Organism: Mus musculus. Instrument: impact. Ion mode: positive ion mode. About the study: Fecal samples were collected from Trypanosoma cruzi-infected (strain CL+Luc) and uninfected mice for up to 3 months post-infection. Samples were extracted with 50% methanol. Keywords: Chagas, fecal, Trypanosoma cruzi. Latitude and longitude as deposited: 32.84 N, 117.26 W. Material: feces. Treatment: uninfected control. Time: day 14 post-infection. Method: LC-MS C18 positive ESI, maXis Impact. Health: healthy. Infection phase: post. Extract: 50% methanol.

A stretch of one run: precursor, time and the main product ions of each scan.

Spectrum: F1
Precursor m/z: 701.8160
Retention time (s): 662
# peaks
117.0974	41
389.2537	37
402.2623	39
409.2702	42
431.2831	48
433.2790	37
438.2919	43
447.2962	50
460.3042	47
467.3127	40
489.3247	44
491.3213	33
496.3340	31
505.3372	42
547.3669	29
549.3624	29
563.3792	40
607.4048	36
621.4202	44
665.4476	40
679.4633	42
701.8161	1000
END

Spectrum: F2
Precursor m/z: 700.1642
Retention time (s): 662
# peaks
117.0974	1000
175.1385	698
375.2384	564
389.2531	761
402.2628	656
409.2704	629
431.2824	764
433.2793	899
438.2910	707
447.2971	860
460.3035	789
467.3124	722
489.3249	698
491.3221	685
496.3348	543
505.3380	887
549.3621	619
563.3799	774
607.4051	693
621.4197	790
665.4487	802
679.4634	921
END

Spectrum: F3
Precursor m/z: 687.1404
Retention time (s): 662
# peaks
117.0968	53
175.1380	43
313.2029	33
380.2494	63
389.2536	70
409.2702	77
438.2920	80
438.7943	46
447.2959	92
467.3111	74
467.8154	42
496.3335	62
496.8354	32
505.3367	78
525.3546	46
554.3743	30
563.3783	71
621.4196	81
667.4584	49
667.7933	50
679.4613	84
687.1405	1000
END

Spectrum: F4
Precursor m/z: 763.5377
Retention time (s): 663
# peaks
99.0883	415
117.0970	1000
157.1272	596
175.1387	684
233.1797	390
409.2721	381
410.2625	508
438.2906	430
439.2808	514
447.2950	617
467.3109	385
468.3056	520
497.3248	499
505.3380	513
526.3459	503
563.3808	411
621.4240	500
679.4645	451
737.5031	486
760.1819	563
760.5184	722
760.8546	420
END

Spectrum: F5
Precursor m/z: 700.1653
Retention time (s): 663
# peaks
117.0973	987
175.1389	778
375.2388	592
389.2535	763
402.2624	665
409.2715	754
431.2841	736
433.2809	822
438.2917	783
447.2976	967
460.3055	816
467.3126	693
489.3256	860
491.3222	725
496.3333	562
505.3384	852
549.3641	606
563.3803	847
607.4062	675
621.4231	883
665.4479	795
679.4644	1000
END

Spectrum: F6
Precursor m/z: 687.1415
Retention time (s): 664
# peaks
117.0977	44
175.1389	36
186.1302	28
351.2299	28
380.2505	52
389.2548	63
409.2709	65
438.2923	79
438.7942	40
447.2957	80
467.3131	74
467.8146	40
496.3339	62
496.8372	30
505.3383	76
525.3555	46
554.3757	28
563.3800	66
621.4222	66
679.4627	89
680.4674	33
687.1418	1000
END

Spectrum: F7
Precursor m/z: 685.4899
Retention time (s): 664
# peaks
117.0976	616
175.1387	512
186.1298	393
233.1806	365
380.2507	598
389.2550	766
409.2709	715
409.7735	362
438.2919	694
438.7942	364
447.2976	988
467.3141	750
496.3335	682
505.3382	869
525.3561	500
563.3801	858
621.4213	976
679.4625	1000
680.4649	377
682.1359	372
682.4680	790
682.8041	384
END

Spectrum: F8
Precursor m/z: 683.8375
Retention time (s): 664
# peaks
117.0975	545
175.1386	425
233.1800	293
351.2296	314
380.2508	520
389.2553	724
409.2712	780
438.2928	855
438.7947	369
447.2966	976
467.3138	790
467.8153	387
496.3341	645
496.8361	307
505.3376	927
525.3560	523
554.3754	376
563.3802	731
621.4226	906
679.4634	1000
680.4667	357
682.1367	469
END

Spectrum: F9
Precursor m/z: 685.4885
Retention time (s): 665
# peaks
117.0971	618
175.1384	447
313.2026	322
380.2490	510
389.2542	681
409.2701	647
438.2909	729
438.7923	347
447.2957	992
467.3125	750
467.8134	395
496.3329	589
496.8352	304
505.3369	933
525.3546	387
554.3751	335
563.3790	806
621.4204	839
622.4240	319
679.4622	1000
680.4653	400
682.4660	378
END

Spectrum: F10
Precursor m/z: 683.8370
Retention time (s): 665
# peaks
117.0970	513
175.1382	389
186.1294	304
313.2030	331
380.2499	622
389.2537	737
409.2704	791
409.7712	334
438.2916	829
438.7925	419
447.2957	1000
467.3121	831
467.8135	391
496.3331	660
496.8350	378
505.3368	854
525.3542	492
554.3736	355
563.3782	745
621.4192	884
679.4612	958
680.4652	357
END

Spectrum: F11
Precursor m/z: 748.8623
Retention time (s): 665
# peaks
117.0974	984
157.1277	709
175.1378	1000
389.2549	642
417.2683	695
438.2909	646
446.2870	777
447.2939	923
467.3106	593
475.3105	677
504.3296	699
505.3371	688
562.3724	566
563.3776	764
621.4214	724
679.4600	790
695.4573	565
701.8171	657
737.5055	715
745.5065	780
745.8429	926
746.1763	588
END

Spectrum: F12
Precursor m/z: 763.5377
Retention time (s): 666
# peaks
99.0869	521
117.0970	1000
157.1276	673
175.1378	700
389.2529	476
410.2608	499
438.2913	505
439.2817	606
447.2962	651
467.3100	494
468.3036	770
497.3251	725
505.3368	581
526.3444	469
555.3658	551
563.3765	546
621.4175	522
623.3993	440
679.4644	715
737.5054	637
739.4860	510
760.1797	431
END

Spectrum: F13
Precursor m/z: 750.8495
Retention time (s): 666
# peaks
117.0974	56
175.1384	51
380.2506	44
388.2477	47
389.2528	47
409.2701	51
417.2681	49
438.2909	54
446.2872	62
447.2950	55
467.3125	48
475.3094	64
496.3330	54
504.3321	52
505.3364	60
533.3504	51
563.3770	56
621.4200	48
679.4612	46
695.4565	43
737.5053	54
750.8488	1000
END

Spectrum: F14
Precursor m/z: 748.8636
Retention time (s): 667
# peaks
99.0872	536
117.0978	1000
157.1278	569
175.1387	822
389.2543	546
405.2510	549
409.2716	650
417.2675	557
438.2921	651
446.2898	707
447.2960	722
467.3125	564
475.3111	665
504.3312	644
505.3384	760
533.3539	536
563.3787	703
621.4207	692
679.4638	672
695.4597	498
737.5048	660
745.8457	640
END

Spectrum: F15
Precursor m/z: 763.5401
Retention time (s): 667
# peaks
99.0871	542
117.0976	1000
157.1284	677
175.1386	964
233.1802	694
389.2537	555
410.2639	671
438.2933	621
439.2822	669
447.2977	851
467.3119	541
468.3050	859
497.3270	646
505.3390	741
526.3453	740
555.3657	635
563.3797	633
621.4212	789
679.4638	945
681.4437	588
737.5046	688
739.4890	591
END

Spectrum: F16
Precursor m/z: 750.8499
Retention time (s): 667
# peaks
117.0974	60
175.1391	43
388.2485	41
389.2560	42
405.2499	39
409.2708	54
417.2686	62
438.2939	44
446.2901	67
447.2957	60
467.3135	47
475.3120	56
496.3333	46
504.3316	56
505.3367	56
533.3531	50
562.3738	38
563.3795	43
621.4202	50
679.4637	48
737.5063	52
750.8517	1000
END

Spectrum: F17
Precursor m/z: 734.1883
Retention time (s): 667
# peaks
117.0976	554
175.1387	394
389.2570	299
409.2714	319
419.2664	303
424.2766	331
438.2926	346
447.2950	371
477.3080	295
482.3188	355
505.3377	314
621.4220	340
651.4331	301
679.4635	319
686.8074	438
687.1425	534
687.4781	336
709.4739	362
730.8346	716
731.1683	1000
731.5037	812
731.8376	391
END

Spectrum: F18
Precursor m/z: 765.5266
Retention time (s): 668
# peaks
117.0978	70
175.1387	45
381.2417	45
389.2533	46
409.2706	54
410.2625	61
438.2940	65
439.2818	59
447.2964	65
467.3132	66
468.3034	69
496.3338	57
497.3252	76
505.3367	50
526.3482	50
555.3682	53
563.3802	52
621.4182	55
679.4643	58
737.5065	71
739.4837	47
765.5267	1000
END

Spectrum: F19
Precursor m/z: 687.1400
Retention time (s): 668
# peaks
117.0973	40
175.1384	30
186.1295	25
380.2492	45
389.2537	57
409.2706	61
409.7723	28
438.2916	70
438.7926	32
447.2957	77
467.3115	63
467.8136	34
496.3331	54
496.8354	28
505.3370	63
525.3537	41
554.3739	27
563.3790	60
621.4201	68
679.4619	77
680.4645	31
687.1403	1000
END

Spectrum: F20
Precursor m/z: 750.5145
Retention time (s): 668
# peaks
117.0969	41
175.1384	35
388.2464	28
389.2529	32
405.2498	27
409.2698	28
417.2679	32
438.2919	38
446.2884	46
447.2953	41
467.3121	35
475.3091	38
496.3337	28
504.3294	37
505.3366	38
533.3508	33
563.3776	37
621.4219	29
679.4627	37
695.4565	31
737.5046	42
750.5140	1000
END

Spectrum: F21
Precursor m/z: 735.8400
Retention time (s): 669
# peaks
117.0975	47
175.1380	41
389.2537	44
395.2544	42
409.2699	47
419.2639	36
424.2751	48
438.2909	46
447.2961	53
453.2964	47
467.3140	41
482.3163	49
496.3334	41
505.3357	41
511.3380	51
540.3613	37
621.4208	39
651.4309	36
679.4624	49
687.1393	39
709.4749	38
735.8392	1000
END

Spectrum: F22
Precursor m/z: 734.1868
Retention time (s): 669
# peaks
117.0974	1000
175.1385	777
389.2534	757
395.2558	667
424.2751	788
438.2915	771
447.2953	838
453.2943	668
467.3111	707
482.3177	861
496.3356	762
505.3377	811
511.3388	688
563.3780	623
621.4202	707
679.4615	962
686.8069	779
687.1414	760
687.4738	653
709.4731	729
730.8317	732
731.1661	967
END

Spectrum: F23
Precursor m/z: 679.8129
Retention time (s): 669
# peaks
99.0869	234
117.0974	654
157.1273	241
175.1377	529
186.1294	251
233.1796	293
313.2029	246
371.2453	225
380.2502	462
389.2539	664
409.2688	490
438.2912	612
438.7936	238
447.2952	1000
467.3126	586
467.8140	220
496.3323	461
505.3361	778
525.3542	337
554.3745	229
563.3784	668
621.4200	696
END

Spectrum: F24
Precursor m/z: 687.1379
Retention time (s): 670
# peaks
117.0972	37
175.1378	26
351.2278	25
380.2486	37
389.2525	58
409.2695	61
438.2899	65
438.7917	32
447.2942	74
467.3108	59
467.8116	32
496.3310	56
496.8326	28
505.3354	61
525.3522	41
554.3729	29
563.3771	58
621.4182	63
622.4218	24
679.4593	78
680.4623	29
687.1381	1000
END

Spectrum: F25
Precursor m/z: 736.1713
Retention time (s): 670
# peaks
117.0970	63
175.1372	47
380.2480	41
395.2532	49
409.2676	55
419.2628	48
424.2747	67
438.2886	61
447.2928	60
453.2946	72
467.3123	48
482.3161	67
496.3319	49
505.3358	55
511.3372	54
540.3567	48
563.3782	42
569.3784	44
621.4209	49
679.4597	48
709.4687	45
736.1711	1000
END

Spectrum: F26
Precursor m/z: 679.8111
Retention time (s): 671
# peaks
115.0818	248
117.0967	723
157.1092	251
157.1278	298
175.1382	560
186.1286	289
233.1783	383
351.2274	269
380.2487	452
389.2537	741
409.2700	689
438.2902	782
447.2942	1000
467.3108	650
496.3314	491
505.3347	847
506.3394	235
525.3521	368
554.3726	299
563.3769	800
564.3800	231
621.4191	800
END

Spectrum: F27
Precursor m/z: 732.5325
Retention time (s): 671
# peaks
117.0965	1000
175.1375	774
389.2533	706
395.2549	700
409.2688	727
419.2625	592
424.2743	884
438.2904	781
447.2938	723
453.2958	842
467.3109	768
477.3061	609
482.3159	889
505.3353	669
511.3359	741
540.3573	620
563.3766	664
593.3890	592
621.4171	658
651.4297	590
679.4593	809
709.4684	683
END

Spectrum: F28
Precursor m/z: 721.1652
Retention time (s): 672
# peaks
117.0977	75
175.1389	43
380.2505	38
389.2540	50
402.2627	42
409.2715	48
431.2838	58
433.2835	39
438.2918	66
447.2972	58
460.3078	50
467.3131	53
491.3216	40
496.3359	55
505.3370	51
518.3498	44
621.4216	45
679.4660	51
701.4840	105
701.8184	100
702.1537	64
721.1655	1000
END

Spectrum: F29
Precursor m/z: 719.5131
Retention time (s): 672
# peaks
99.0882	158
117.0972	254
157.1281	201
175.1392	247
389.2543	185
402.2618	172
433.2795	179
438.2946	197
447.2961	227
467.3117	182
489.3244	185
505.3401	179
563.3810	177
621.4214	195
665.4480	192
679.4612	208
701.4841	260
701.8201	276
716.1592	701
716.4934	1000
716.8277	636
717.1602	366
END

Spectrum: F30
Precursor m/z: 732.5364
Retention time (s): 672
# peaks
117.0974	886
175.1392	794
389.2568	675
395.2563	556
409.2730	722
419.2663	656
424.2771	789
438.2937	750
447.2969	801
453.2996	912
467.3126	678
477.3082	608
482.3183	1000
496.3351	710
505.3377	621
511.3387	770
540.3619	633
563.3818	576
621.4223	730
651.4335	613
679.4614	729
709.4761	843
END

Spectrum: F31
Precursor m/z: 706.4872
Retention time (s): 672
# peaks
117.0977	74
380.2524	71
389.2560	84
409.2702	85
438.2939	115
447.2960	114
467.3140	113
496.3340	95
505.3393	101
525.3563	70
563.3788	80
621.4200	89
679.4645	100
686.8085	668
687.1437	699
687.4771	444
687.8132	200
702.8248	143
703.1568	79
703.2318	85
703.4824	104
706.4894	1000
END

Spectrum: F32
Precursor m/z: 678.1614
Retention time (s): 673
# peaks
117.0978	471
175.1390	474
233.1793	218
371.2454	219
380.2508	281
389.2552	490
409.2702	421
438.2931	429
438.7957	212
447.2969	609
467.3123	407
496.3351	372
496.8359	193
505.3397	552
525.3538	254
563.3793	477
621.4235	364
674.4542	202
674.7057	875
674.9550	1000
675.2030	630
675.4592	346
END

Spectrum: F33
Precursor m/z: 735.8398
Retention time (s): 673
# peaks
117.0977	52
389.2555	34
395.2560	31
409.2726	34
419.2660	30
424.2779	47
438.2928	38
447.2970	41
453.2986	43
467.3154	36
477.3081	28
482.3185	44
496.3351	35
505.3381	34
511.3403	36
540.3594	32
563.3804	35
621.4213	30
651.4341	28
679.4644	39
709.4731	34
735.8417	1000
END

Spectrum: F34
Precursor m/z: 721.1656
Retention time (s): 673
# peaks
117.0976	58
175.1389	37
389.2543	34
402.2615	39
409.2702	43
431.2837	60
433.2810	42
438.2925	58
447.2973	50
460.3061	51
467.3140	49
489.3259	49
496.3335	41
505.3374	48
518.3479	37
547.3643	35
621.4212	43
665.4490	43
679.4626	50
701.4828	35
701.8187	38
721.1656	1000
END

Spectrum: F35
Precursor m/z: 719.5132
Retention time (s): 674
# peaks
117.0974	785
175.1389	700
389.2539	474
402.2648	470
409.2741	480
433.2805	540
438.2921	535
447.2971	671
460.3071	761
467.3126	529
489.3270	702
491.3220	531
496.3327	501
505.3394	565
563.3800	539
607.4070	468
621.4243	522
665.4496	524
679.4645	580
716.1583	690
716.4937	1000
716.8267	724
END

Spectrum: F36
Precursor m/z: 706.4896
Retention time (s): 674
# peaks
117.0979	68
186.1299	49
380.2520	72
389.2567	69
409.2714	91
438.2926	81
447.2979	98
467.3136	99
467.8169	48
496.3350	71
505.3403	83
563.3790	70
621.4204	67
679.4644	83
686.8087	325
687.1437	337
687.4768	181
687.8124	90
702.8199	52
703.2308	64
703.4839	63
706.4894	1000
END

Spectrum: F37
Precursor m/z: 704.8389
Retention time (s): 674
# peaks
117.0977	75
175.1388	53
389.2556	59
409.2726	69
438.2935	82
447.2971	84
467.3129	81
496.3349	63
505.3392	83
525.3556	71
563.3816	75
621.4225	77
679.4640	81
686.8089	227
687.1417	193
687.4772	102
701.4835	671
701.8180	1000
702.1528	621
702.4863	310
702.8212	151
703.2330	73
END

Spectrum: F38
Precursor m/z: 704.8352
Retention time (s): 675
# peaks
117.0973	117
175.1378	76
380.2505	74
389.2529	93
409.2699	97
438.2921	90
447.2955	132
467.3105	121
496.3318	94
505.3377	112
525.3523	71
563.3798	117
621.4191	119
679.4633	118
686.8063	250
687.1392	198
687.4733	118
701.4818	675
701.8161	1000
702.1505	658
702.4837	348
702.8192	136
END

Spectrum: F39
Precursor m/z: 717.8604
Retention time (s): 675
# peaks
117.0974	950
175.1388	748
233.1795	586
389.2549	668
402.2626	819
409.2698	812
431.2823	831
433.2796	795
438.2905	969
447.2956	959
460.3041	1000
467.3112	755
489.3226	864
491.3208	701
496.3309	708
505.3371	664
518.3454	698
563.3770	670
621.4199	615
665.4440	659
679.4628	817
716.1588	625
END

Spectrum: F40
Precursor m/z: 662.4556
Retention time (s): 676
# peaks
117.0986	565
133.0916	621
175.1375	599
389.2549	550
409.2684	788
432.2746	580
438.2966	569
447.2940	652
468.3038	717
489.3193	500
497.3270	509
525.3483	487
526.3564	595
548.3547	576
563.3700	582
621.4103	541
658.9478	593
659.4550	664
659.6977	560
659.9404	742
660.1886	1000
660.4474	820
END

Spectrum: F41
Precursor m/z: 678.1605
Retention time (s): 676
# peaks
117.0974	395
175.1384	294
233.1790	161
351.2281	175
380.2452	207
389.2528	389
409.2704	222
409.7727	167
438.2882	311
447.2953	434
467.3118	340
467.8154	186
496.3326	343
505.3382	395
525.3516	244
563.3771	249
621.4185	219
674.4518	256
674.7016	976
674.9518	1000
675.2043	661
675.4551	386
END

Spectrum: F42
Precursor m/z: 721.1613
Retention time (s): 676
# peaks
117.0970	42
380.2499	32
389.2539	31
402.2627	36
409.2696	44
431.2810	39
433.2792	38
438.2905	50
447.2944	44
460.3039	48
467.3117	42
489.3244	42
491.3197	31
496.3323	32
505.3351	41
518.3456	32
563.3768	34
607.4034	29
621.4210	34
665.4459	37
679.4593	45
721.1617	1000
END

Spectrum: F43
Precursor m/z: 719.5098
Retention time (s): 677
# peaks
117.0970	1000
175.1377	864
375.2383	535
389.2522	690
402.2620	575
409.2702	790
431.2825	824
433.2781	744
438.2909	762
447.2946	851
460.3030	878
467.3101	713
489.3232	745
491.3185	696
496.3321	708
505.3361	821
518.3449	669
563.3766	775
607.4026	652
621.4175	736
665.4457	644
679.4619	790
END

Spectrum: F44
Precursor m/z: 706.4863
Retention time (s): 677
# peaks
117.0967	53
175.1376	39
186.1295	36
380.2488	59
389.2528	74
409.2689	83
438.2906	90
438.7929	39
447.2944	95
467.3103	84
467.8111	43
496.3310	67
505.3366	72
525.3515	55
525.8542	37
563.3766	70
621.4175	61
679.4619	74
686.8047	84
687.1389	85
687.4728	49
706.4858	1000
END

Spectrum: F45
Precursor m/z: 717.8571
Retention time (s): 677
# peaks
117.0970	683
175.1366	555
375.2372	541
380.2482	541
389.2528	641
402.2617	634
409.2700	792
431.2819	835
433.2784	785
438.2893	877
447.2947	835
460.3032	1000
467.3102	873
489.3236	802
491.3204	595
496.3311	646
505.3363	550
518.3454	560
563.3779	608
621.4174	696
665.4438	714
679.4596	774
END

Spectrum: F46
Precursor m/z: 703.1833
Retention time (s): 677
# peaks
117.0970	370
175.1376	329
233.1785	222
313.2029	217
380.2486	386
389.2515	432
409.2686	615
438.2895	598
438.7922	264
447.2947	582
467.3110	554
467.8131	286
496.3318	474
505.3349	494
525.3517	386
525.8549	222
554.3740	246
563.3775	459
621.4177	501
679.4595	529
680.4630	221
701.4799	1000
END

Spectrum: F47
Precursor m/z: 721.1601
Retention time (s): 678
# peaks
117.0966	38
175.1373	29
389.2518	28
402.2607	36
409.2686	35
431.2812	43
433.2763	35
438.2888	46
447.2935	40
460.3022	46
467.3100	43
489.3219	42
491.3192	34
496.3297	37
505.3332	34
518.3441	35
547.3636	28
563.3750	33
621.4171	35
665.4408	31
679.4600	41
721.1604	1000
END

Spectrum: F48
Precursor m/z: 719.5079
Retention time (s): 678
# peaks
117.0966	1000
175.1373	794
389.2519	631
402.2610	652
409.2698	816
431.2807	873
433.2776	764
438.2886	736
447.2933	898
460.3011	893
467.3087	777
489.3235	889
491.3194	709
496.3300	629
505.3351	876
518.3437	636
549.3618	702
563.3768	714
607.4011	667
621.4174	861
665.4437	703
679.4585	890
END

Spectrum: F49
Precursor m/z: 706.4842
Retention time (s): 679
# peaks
117.0966	46
175.1373	39
186.1287	33
380.2483	51
389.2520	59
409.2681	72
438.2891	85
438.7917	39
447.2943	75
467.3106	74
467.8128	37
496.3307	68
496.8319	36
505.3348	63
525.3516	55
554.3725	38
563.3755	59
621.4172	66
679.4594	72
686.8028	39
687.1366	39
706.4847	1000
END

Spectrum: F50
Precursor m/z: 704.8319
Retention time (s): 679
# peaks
117.0970	663
175.1379	493
186.1288	416
380.2473	520
389.2522	666
409.2696	753
438.2901	868
438.7912	410
447.2932	1000
467.3096	916
467.8122	394
496.3313	703
505.3341	756
525.3513	574
554.3713	375
563.3752	765
621.4172	842
679.4589	934
680.4612	372
701.4799	588
701.8130	953
702.1464	477
END

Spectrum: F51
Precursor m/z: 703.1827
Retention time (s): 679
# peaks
117.0969	614
175.1375	466
380.2476	584
389.2525	705
409.2687	915
409.7701	342
438.2897	904
438.7903	408
447.2934	870
467.3096	1000
467.8127	416
496.3304	811
496.8334	422
505.3352	813
525.3509	573
525.8524	376
554.3740	426
563.3765	733
621.4177	772
679.4589	790
680.4619	343
701.4789	703
END

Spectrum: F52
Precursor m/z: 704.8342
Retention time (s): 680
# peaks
117.0971	708
175.1381	411
186.1289	365
380.2490	502
389.2532	759
409.2704	829
409.7716	338
438.2910	895
438.7926	468
447.2949	1000
467.3114	876
467.8132	458
496.3326	705
496.8339	368
505.3363	903
525.3537	589
554.3734	393
563.3779	817
621.4199	890
679.4624	948
701.4818	413
701.8145	597
END

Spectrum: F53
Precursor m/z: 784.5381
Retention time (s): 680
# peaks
99.0867	34
117.0969	51
157.1280	37
175.1385	32
186.1298	29
409.2687	42
410.2601	31
438.2899	35
439.2823	39
447.2949	32
467.3102	34
468.3038	45
496.3308	34
497.3232	44
505.3350	39
526.3444	45
555.3653	38
563.3782	33
621.4210	31
679.4600	30
737.5025	38
784.5374	1000
END

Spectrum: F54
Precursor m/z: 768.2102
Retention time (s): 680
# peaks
99.0874	508
117.0980	610
157.1275	536
175.1380	763
417.2675	481
438.2908	485
446.2874	458
447.2936	677
475.3090	472
504.3293	503
505.3354	521
533.3492	465
563.3772	497
621.4160	479
679.4594	545
720.8231	532
721.1598	631
737.5051	526
753.4957	480
764.8580	682
765.1876	1000
765.5209	757
END

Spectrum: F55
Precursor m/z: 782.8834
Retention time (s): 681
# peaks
99.0876	443
115.0806	395
117.0969	1000
157.1279	476
175.1379	677
233.1788	412
409.2687	383
410.2585	437
438.2914	517
439.2847	485
447.2941	544
467.3121	501
468.3017	581
496.3299	435
497.3235	402
526.3440	557
555.3650	392
584.3879	395
621.4214	476
679.4610	470
737.5025	507
739.4853	457
END

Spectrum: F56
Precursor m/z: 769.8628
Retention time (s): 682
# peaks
99.0866	30
117.0972	47
175.1380	33
389.2555	38
409.2700	40
417.2669	33
438.2931	38
446.2892	37
447.2933	44
463.2909	29
467.3129	35
475.3104	45
504.3312	43
505.3388	40
533.3533	36
563.3798	32
621.4195	29
721.1625	33
721.5031	28
737.5051	36
753.4998	35
769.8636	1000
END

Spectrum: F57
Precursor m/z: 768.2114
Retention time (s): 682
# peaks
117.0976	1000
157.1283	611
175.1380	534
389.2542	513
409.2715	521
417.2662	554
438.2916	518
446.2874	532
447.2955	492
475.3123	482
504.3323	587
505.3400	580
533.3514	516
563.3797	562
621.4208	481
679.4650	546
721.1651	522
737.5040	566
753.5015	518
764.8536	502
765.1888	540
765.5276	501
END

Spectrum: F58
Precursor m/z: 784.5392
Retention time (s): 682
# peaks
117.0975	42
157.1290	35
175.1389	41
186.1310	32
409.2708	41
410.2613	37
438.2911	36
439.2807	57
447.2965	40
467.3136	36
468.3023	56
497.3254	48
505.3379	30
526.3463	43
555.3661	36
563.3802	29
584.3889	32
621.4199	32
679.4637	41
737.5044	41
739.4841	29
784.5388	1000
END

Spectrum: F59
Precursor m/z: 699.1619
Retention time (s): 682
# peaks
117.0975	740
157.1270	321
175.1385	699
186.1294	319
233.1805	373
313.2043	310
351.2294	318
380.2503	500
389.2548	766
409.2727	631
438.2928	754
438.7943	331
447.2958	1000
467.3127	837
496.3347	684
496.8359	317
505.3388	938
525.3560	459
554.3751	326
563.3807	872
621.4213	791
679.4628	828
END

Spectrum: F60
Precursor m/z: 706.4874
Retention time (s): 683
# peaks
117.0975	40
175.1385	30
186.1293	25
380.2496	42
389.2536	51
409.2694	64
409.7716	26
438.2906	72
438.7925	32
447.2950	65
467.3121	63
467.8132	33
496.3318	56
496.8341	31
505.3366	60
525.3534	45
525.8547	27
554.3730	33
563.3784	50
621.4200	61
679.4615	68
706.4874	1000
END

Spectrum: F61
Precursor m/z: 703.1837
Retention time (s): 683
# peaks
117.0971	599
175.1385	453
380.2500	598
389.2534	737
409.2697	837
409.7723	365
438.2906	1000
438.7926	428
447.2951	929
467.3121	987
467.8135	428
496.3336	831
496.8354	387
505.3363	794
525.3541	609
525.8555	341
554.3743	439
563.3781	769
621.4202	833
679.4611	947
680.4651	337
700.2211	343
END

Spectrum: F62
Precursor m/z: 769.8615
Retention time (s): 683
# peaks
117.0972	36
175.1382	35
388.2465	27
389.2527	27
417.2652	34
438.2914	35
446.2870	40
447.2943	44
467.3129	34
475.3093	40
496.3332	31
504.3298	43
505.3359	40
533.3497	36
563.3776	27
591.3926	25
621.4208	33
679.4649	31
695.4592	27
737.5087	29
753.4954	28
769.8617	1000
END

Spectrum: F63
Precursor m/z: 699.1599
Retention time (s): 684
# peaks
99.0873	286
117.0970	756
157.1273	308
175.1383	669
186.1290	285
233.1788	414
313.2017	302
331.2141	283
380.2497	554
389.2531	763
409.2697	684
438.2918	892
447.2948	961
467.3126	793
467.8152	291
496.3325	574
505.3361	1000
525.3539	500
554.3748	364
563.3772	829
621.4208	840
679.4610	804
END
